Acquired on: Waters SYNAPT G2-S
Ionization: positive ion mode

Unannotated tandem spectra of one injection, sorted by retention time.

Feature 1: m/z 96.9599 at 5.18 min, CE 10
**STRONG (>20%)** 65.432; 85.303

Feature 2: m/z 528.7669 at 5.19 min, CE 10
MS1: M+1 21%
**STRONG (>20%)** 528.765
**WEAK (<20%)** 77.037; 255.208; 385.267; 406.421; 447.732; 487.872; 496.132; 520.263; 522.562

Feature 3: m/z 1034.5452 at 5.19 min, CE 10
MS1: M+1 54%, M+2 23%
**STRONG (>20%)** 1034.540
**WEAK (<20%)** 114.091; 169.181; 352.336; 418.020; 711.233; 744.994; 769.144; 833.057; 1006.511

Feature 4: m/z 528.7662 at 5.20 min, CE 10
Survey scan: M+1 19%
**STRONG (>20%)** 528.768
**WEAK (<20%)** 52.948; 99.065; 117.030; 139.964; 363.298; 483.716; 517.800; 520.258; 520.764

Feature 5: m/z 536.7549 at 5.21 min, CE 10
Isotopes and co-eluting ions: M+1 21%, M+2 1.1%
**STRONG (>20%)** 149.130; 164.087; 250.018; 331.925; 449.820; 457.229; 536.748
**WEAK (<20%)** 112.845; 145.099; 333.824

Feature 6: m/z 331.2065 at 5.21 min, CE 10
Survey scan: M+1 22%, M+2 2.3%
**STRONG (>20%)** 215.773; 331.205
**WEAK (<20%)** 79.914; 132.906; 189.866; 201.770; 227.099; 232.826; 291.851; 314.859

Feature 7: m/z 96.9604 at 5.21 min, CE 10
**STRONG (>20%)** 53.591; 65.643; 65.875; 67.585; 75.471; 81.909

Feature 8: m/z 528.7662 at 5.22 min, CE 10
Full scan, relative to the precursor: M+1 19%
**STRONG (>20%)** 528.766
**WEAK (<20%)** 267.037; 272.849; 292.214; 329.085; 444.460; 457.695; 519.758; 520.266; 520.361

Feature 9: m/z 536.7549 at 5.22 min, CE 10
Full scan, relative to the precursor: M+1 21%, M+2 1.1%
**STRONG (>20%)** 421.163; 478.686; 479.779; 504.864; 527.751; 529.911; 536.758
**WEAK (<20%)** 73.031; 205.831; 416.348

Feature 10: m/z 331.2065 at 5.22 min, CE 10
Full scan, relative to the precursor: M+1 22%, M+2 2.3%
**STRONG (>20%)** 107.052; 331.208
**WEAK (<20%)** 69.996; 85.934; 105.930; 164.161; 228.752; 254.755; 280.771; 311.855

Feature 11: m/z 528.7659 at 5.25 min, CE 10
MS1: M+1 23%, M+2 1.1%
**STRONG (>20%)** 528.766
**WEAK (<20%)** 100.853; 208.071; 306.752; 329.091; 463.372; 500.934; 519.755; 520.256; 521.719

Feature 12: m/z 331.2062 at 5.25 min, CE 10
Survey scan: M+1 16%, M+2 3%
**STRONG (>20%)** 331.204
**WEAK (<20%)** 193.945; 201.090; 207.060; 232.012; 249.832; 259.061; 290.859; 321.145; 321.292

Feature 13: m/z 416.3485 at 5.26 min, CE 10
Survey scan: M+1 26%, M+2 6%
**STRONG (>20%)** 275.120; 416.347
**WEAK (<20%)** 81.072; 105.071; 106.079; 159.117; 191.088; 245.154; 255.113; 255.208

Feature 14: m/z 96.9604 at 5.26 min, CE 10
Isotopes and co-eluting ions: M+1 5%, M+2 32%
**STRONG (>20%)** 65.402

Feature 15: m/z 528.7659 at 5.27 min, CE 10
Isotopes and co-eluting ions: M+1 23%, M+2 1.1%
**STRONG (>20%)** 528.766
**WEAK (<20%)** 200.999; 336.763; 457.000; 457.322; 462.748; 481.694; 519.764; 520.262; 521.263

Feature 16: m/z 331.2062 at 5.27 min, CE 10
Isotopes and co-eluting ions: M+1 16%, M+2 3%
**STRONG (>20%)** 331.203; 331.211
**WEAK (<20%)** 76.053; 111.118; 125.890; 177.053; 210.758; 270.905; 274.861; 294.277

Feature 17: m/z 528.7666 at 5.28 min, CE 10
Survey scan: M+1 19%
**STRONG (>20%)** 193.023; 240.098; 351.697; 519.762; 528.766
**WEAK (<20%)** 59.082; 160.064; 203.221; 457.197; 520.256

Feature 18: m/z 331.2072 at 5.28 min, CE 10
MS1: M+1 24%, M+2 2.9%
**STRONG (>20%)** 331.207
**WEAK (<20%)** 84.959; 126.130; 163.799; 234.839; 238.997; 253.274; 274.891; 280.243

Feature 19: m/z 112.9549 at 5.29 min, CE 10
**STRONG (>20%)** 56.174; 56.875; 68.582; 69.027; 70.130; 88.385

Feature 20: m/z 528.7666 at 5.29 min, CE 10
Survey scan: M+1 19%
**STRONG (>20%)** 528.765
**WEAK (<20%)** 304.983; 422.109; 424.096; 452.950; 468.717; 479.141; 488.461; 490.502; 520.262

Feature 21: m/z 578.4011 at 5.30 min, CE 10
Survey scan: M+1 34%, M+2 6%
**STRONG (>20%)** 578.398
**WEAK (<20%)** 64.022; 163.053; 255.211; 332.992; 476.303; 549.257; 560.397; 572.965; 576.888

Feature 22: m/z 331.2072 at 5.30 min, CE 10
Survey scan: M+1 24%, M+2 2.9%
**STRONG (>20%)** 141.971; 217.839; 232.828; 331.202
**WEAK (<20%)** 178.967; 182.865; 185.132; 245.153; 248.989; 315.947

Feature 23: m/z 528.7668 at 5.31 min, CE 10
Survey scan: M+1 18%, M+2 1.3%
**STRONG (>20%)** 528.769
**WEAK (<20%)** 100.126; 131.082; 182.786; 379.241; 448.265; 457.706; 462.753; 479.136; 519.764

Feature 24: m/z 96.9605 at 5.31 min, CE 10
**STRONG (>20%)** 60.990; 61.374; 80.994

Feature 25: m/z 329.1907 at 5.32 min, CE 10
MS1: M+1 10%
**STRONG (>20%)** 132.904; 179.228; 195.049; 230.269; 249.832; 308.858
**WEAK (<20%)** 304.849; 315.674

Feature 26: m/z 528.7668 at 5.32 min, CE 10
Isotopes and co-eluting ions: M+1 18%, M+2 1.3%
**STRONG (>20%)** 528.769
**WEAK (<20%)** 68.886; 123.117; 132.959; 222.101; 308.171; 308.700; 392.323; 445.001; 527.161

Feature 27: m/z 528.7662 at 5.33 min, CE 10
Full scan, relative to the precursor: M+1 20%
**STRONG (>20%)** 528.770
**WEAK (<20%)** 113.855; 117.847; 126.130; 260.160; 382.131; 392.053; 419.002; 476.848; 520.262

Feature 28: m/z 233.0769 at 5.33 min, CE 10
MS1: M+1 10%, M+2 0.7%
**STRONG (>20%)** 90.992; 122.841; 140.184; 151.922; 167.918; 173.930; 187.055

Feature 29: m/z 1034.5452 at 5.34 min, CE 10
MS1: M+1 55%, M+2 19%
**STRONG (>20%)** 186.867; 1034.536; 1034.556
**WEAK (<20%)** 137.162; 201.251; 516.443; 782.177; 834.472; 843.283; 951.545

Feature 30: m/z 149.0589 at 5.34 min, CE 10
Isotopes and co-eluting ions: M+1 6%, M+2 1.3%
**STRONG (>20%)** 57.624; 149.058
**WEAK (<20%)** 70.305; 90.434; 105.034

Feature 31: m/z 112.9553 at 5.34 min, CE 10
**STRONG (>20%)** 111.107
**WEAK (<20%)** 65.060; 68.931; 69.376; 72.213; 78.866; 106.708

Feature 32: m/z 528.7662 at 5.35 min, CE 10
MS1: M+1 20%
**STRONG (>20%)** 528.764
**WEAK (<20%)** 122.036; 123.980; 126.946; 253.058; 427.354; 457.206; 519.763; 520.765

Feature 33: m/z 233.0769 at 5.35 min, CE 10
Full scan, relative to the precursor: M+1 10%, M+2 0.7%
**STRONG (>20%)** 65.029; 131.162; 133.914; 135.165; 151.920; 169.921; 173.930; 194.879; 195.908; 233.076

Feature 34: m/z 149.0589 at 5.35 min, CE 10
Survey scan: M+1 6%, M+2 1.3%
**STRONG (>20%)** 80.291; 104.173; 105.030; 114.458; 125.141

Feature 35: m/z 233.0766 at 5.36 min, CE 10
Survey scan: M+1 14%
**STRONG (>20%)** 187.079; 195.911; 233.074
**WEAK (<20%)** 84.961; 109.004; 121.159; 133.914; 151.908; 184.796; 193.014

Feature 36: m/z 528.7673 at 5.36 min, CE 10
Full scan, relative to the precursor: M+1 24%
**STRONG (>20%)** 528.764
**WEAK (<20%)** 234.829; 323.918; 387.736; 392.190; 420.743; 489.752; 499.088; 499.741; 519.778

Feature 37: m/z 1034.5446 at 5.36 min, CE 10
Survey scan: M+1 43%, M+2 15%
**STRONG (>20%)** 336.807; 397.329; 425.277; 589.297; 795.802; 908.328; 1034.536
**WEAK (<20%)** 763.730; 988.730; 1020.455

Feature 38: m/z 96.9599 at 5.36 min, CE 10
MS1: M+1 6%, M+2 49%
**STRONG (>20%)** 65.358; 69.530; 70.059; 70.685; 71.553; 85.576

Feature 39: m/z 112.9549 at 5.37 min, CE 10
**STRONG (>20%)** 62.624; 63.160; 63.870; 68.711; 71.091; 73.133; 80.782

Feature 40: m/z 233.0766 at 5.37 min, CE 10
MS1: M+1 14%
**STRONG (>20%)** 68.889; 132.900; 133.909; 149.906; 178.908; 178.962

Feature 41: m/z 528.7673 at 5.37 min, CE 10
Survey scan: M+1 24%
**STRONG (>20%)** 296.238; 519.767; 528.764
**WEAK (<20%)** 230.955; 361.742; 437.854; 453.857; 468.137; 521.254; 521.267

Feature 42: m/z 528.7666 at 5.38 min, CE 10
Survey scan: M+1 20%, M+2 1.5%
**STRONG (>20%)** 91.091; 528.767
**WEAK (<20%)** 89.890; 125.144; 329.343; 334.792; 370.102; 416.342; 497.145; 520.271

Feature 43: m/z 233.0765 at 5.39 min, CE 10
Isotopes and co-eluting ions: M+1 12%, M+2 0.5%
**STRONG (>20%)** 62.053; 101.120; 132.902; 150.908; 152.912; 154.973; 171.921; 192.942

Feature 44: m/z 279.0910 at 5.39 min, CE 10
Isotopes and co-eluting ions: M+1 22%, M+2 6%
**STRONG (>20%)** 175.073; 192.896; 198.135; 279.089
**WEAK (<20%)** 123.015; 152.184; 156.886; 171.031; 198.910; 198.983

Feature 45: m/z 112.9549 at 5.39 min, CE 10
**STRONG (>20%)** 57.480; 67.580; 71.254; 83.705

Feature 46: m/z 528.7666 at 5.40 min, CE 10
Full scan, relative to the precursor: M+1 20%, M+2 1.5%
**STRONG (>20%)** 528.767
**WEAK (<20%)** 260.088; 325.958; 381.177; 382.795; 435.830; 446.231; 498.150; 512.766; 515.347

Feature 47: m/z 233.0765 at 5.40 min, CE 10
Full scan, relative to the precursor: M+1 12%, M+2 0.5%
**STRONG (>20%)** 62.077; 68.098; 75.955; 81.091; 91.991; 148.006; 165.078; 167.916; 173.926; 233.078

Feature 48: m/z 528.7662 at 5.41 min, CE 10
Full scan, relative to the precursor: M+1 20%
**STRONG (>20%)** 528.765
**WEAK (<20%)** 92.885; 147.030; 180.045; 183.219; 183.927; 320.212; 352.869; 462.749; 519.758

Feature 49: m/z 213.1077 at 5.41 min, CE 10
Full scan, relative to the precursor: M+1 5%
**STRONG (>20%)** 172.969
**WEAK (<20%)** 68.983; 129.114; 173.024

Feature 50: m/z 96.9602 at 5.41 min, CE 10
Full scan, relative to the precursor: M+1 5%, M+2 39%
**STRONG (>20%)** 52.797; 55.132; 57.908; 68.741; 71.149; 73.548; 74.515

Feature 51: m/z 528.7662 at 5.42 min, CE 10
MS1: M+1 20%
**STRONG (>20%)** 457.201; 528.767
**WEAK (<20%)** 80.903; 205.027; 270.265; 330.039; 425.813; 506.751; 519.764; 520.268

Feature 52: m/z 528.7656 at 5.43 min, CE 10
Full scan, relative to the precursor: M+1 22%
**STRONG (>20%)** 528.768
**WEAK (<20%)** 198.014; 239.000; 388.354; 414.007; 457.706; 518.319; 519.371; 521.273; 521.875

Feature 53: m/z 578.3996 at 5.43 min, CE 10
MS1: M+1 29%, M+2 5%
**STRONG (>20%)** 66.922; 578.396
**WEAK (<20%)** 188.782; 228.125; 259.860; 511.754; 537.793; 545.452; 560.391; 570.410

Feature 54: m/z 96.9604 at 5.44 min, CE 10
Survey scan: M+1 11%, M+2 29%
**STRONG (>20%)** 50.500; 64.530; 69.263

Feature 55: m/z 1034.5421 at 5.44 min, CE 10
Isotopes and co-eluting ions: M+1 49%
**STRONG (>20%)** 53.997; 646.982; 731.977; 1034.535; 1034.555
**WEAK (<20%)** 139.163; 145.157; 537.717; 782.527; 1009.207

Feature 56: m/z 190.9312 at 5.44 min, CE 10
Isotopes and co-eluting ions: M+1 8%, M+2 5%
**STRONG (>20%)** 67.929; 68.906; 70.858; 75.872; 78.188; 78.382; 135.057

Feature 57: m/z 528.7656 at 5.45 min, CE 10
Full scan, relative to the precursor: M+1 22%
**STRONG (>20%)** 528.768
**WEAK (<20%)** 279.170; 317.075; 324.799; 350.013; 381.727; 448.181; 478.489; 519.069; 520.268

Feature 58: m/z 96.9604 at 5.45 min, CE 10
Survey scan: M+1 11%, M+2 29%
**STRONG (>20%)** 73.011

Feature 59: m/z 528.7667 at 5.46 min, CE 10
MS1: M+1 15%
**STRONG (>20%)** 90.994; 179.844; 436.115; 528.759; 528.768
**WEAK (<20%)** 176.151; 234.745; 331.382; 414.195; 457.200

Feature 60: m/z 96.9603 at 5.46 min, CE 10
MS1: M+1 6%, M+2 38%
**STRONG (>20%)** 50.045; 50.257; 50.672; 54.821; 56.169; 61.461; 70.557
